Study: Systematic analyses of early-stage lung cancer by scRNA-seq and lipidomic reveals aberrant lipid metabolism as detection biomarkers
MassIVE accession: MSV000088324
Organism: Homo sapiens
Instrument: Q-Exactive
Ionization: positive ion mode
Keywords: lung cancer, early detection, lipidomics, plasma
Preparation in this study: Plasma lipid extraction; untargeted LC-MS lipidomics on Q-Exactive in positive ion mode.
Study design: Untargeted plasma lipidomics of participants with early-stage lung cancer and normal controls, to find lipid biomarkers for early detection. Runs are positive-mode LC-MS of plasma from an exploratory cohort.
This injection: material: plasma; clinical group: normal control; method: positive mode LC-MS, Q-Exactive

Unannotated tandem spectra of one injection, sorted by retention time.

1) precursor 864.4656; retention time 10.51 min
60.082	4
86.097	24
125.000	12
184.074	100
185.077	7

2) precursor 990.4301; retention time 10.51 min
86.097	23
125.000	14
184.074	100
185.077	7

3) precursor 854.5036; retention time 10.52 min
60.081	3
86.097	19
125.000	10
184.074	100
185.077	9
780.549	4

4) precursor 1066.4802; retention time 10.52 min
86.097	23
125.000	13
184.074	100
185.077	4
1008.569	10
1066.481	15

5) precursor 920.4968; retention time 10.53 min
86.097	20
125.000	11
184.074	100
185.077	5
920.498	9

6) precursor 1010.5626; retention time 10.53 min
86.097	22
125.000	13
184.074	100
185.077	5
198.089	4
974.584	3
1010.566	11

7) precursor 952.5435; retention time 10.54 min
86.097	22
91.932	4
125.000	10
184.074	100
185.078	5
894.497	14
895.497	5

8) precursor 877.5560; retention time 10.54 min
86.097	21
125.000	11
184.074	100
185.077	9

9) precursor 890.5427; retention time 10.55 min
86.097	19
125.000	11
184.074	100
185.077	4
890.546	13

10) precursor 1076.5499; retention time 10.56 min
86.097	26
98.985	4
125.000	16
184.074	100
185.077	6
1076.554	25

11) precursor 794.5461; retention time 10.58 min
60.082	5
86.097	26
125.000	10
184.074	100
185.077	3
794.547	24

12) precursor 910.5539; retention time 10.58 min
86.097	24
125.000	12
184.074	100
185.077	5
910.546	14

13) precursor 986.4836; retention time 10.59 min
86.097	22
125.000	13
184.074	100
185.077	4
986.490	14

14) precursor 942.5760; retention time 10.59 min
86.097	19
125.000	11
184.074	100
185.077	4
874.576	5
906.602	6

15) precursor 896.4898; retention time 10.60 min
86.097	19
125.000	12
184.074	100
185.077	5
896.492	11

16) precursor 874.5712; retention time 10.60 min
86.097	20
125.000	10
184.074	100
185.077	5
874.564	10

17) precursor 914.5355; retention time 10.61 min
86.097	31
104.107	3
125.000	11
146.982	6
184.074	100
185.078	7
627.497	7
846.539	8
847.546	4
914.538	12

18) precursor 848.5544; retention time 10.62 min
60.082	4
86.097	21
125.000	10
146.982	3
184.074	100
848.553	9

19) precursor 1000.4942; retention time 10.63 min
86.097	25
125.000	13
184.074	100
185.077	5
1000.493	14

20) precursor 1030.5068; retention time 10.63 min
86.097	26
104.107	3
125.000	12
184.074	100
185.077	6
739.549	6
1030.518	26

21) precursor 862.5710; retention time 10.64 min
60.082	4
86.097	21
125.000	11
184.074	100
185.077	4
862.560	4

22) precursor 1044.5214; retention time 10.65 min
86.097	30
125.000	16
139.016	3
184.074	100
185.077	5
198.090	12
1044.524	37

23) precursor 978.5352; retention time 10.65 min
86.097	25
125.000	14
184.074	100
185.077	6
198.089	4
942.561	3
978.538	14

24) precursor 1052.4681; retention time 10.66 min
86.097	27
91.928	5
98.985	3
125.000	16
184.074	100
185.077	8
1052.470	26

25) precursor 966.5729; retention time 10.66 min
86.097	24
125.000	13
184.074	100
185.078	5
930.567	3

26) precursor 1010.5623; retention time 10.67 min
86.097	22
125.000	14
184.074	100
185.077	6
198.089	4
974.588	4
1010.565	13

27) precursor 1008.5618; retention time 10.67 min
86.097	23
125.000	13
184.074	100
185.077	3
198.089	4
972.588	5
1008.569	13

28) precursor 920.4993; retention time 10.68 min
86.097	20
125.000	12
184.074	100
185.077	5
920.500	8

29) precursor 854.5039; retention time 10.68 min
60.082	3
86.097	20
125.000	11
184.074	100
185.077	9

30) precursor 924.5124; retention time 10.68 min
86.097	19
125.000	10
184.074	100
185.077	7
924.505	7

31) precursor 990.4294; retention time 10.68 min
86.097	21
125.000	13
184.074	100
185.077	7
990.441	11

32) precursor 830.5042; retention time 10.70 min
60.082	4
86.097	19
125.000	11
184.074	100
185.077	6
756.556	3

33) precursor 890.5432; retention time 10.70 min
86.097	20
125.000	11
184.074	100
185.077	5
890.547	11

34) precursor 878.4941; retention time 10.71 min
86.097	20
125.000	11
184.074	100
185.077	8
878.498	6

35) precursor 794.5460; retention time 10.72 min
60.082	4
86.097	22
125.000	10
184.074	100
185.077	3
794.547	24

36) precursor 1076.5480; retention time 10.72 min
86.097	23
98.985	3
125.000	14
184.074	100
185.077	5
1076.552	25

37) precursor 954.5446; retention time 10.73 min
86.097	20
125.000	13
184.074	100
185.077	5
896.494	12
897.503	6

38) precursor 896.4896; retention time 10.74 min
86.097	20
125.000	12
184.074	100
185.077	6
896.493	11

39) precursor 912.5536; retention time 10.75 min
86.097	26
125.000	11
184.074	100
185.077	7
912.547	15

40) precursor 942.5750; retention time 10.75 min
86.097	21
125.000	11
184.074	100
185.077	4
874.572	4
906.603	5
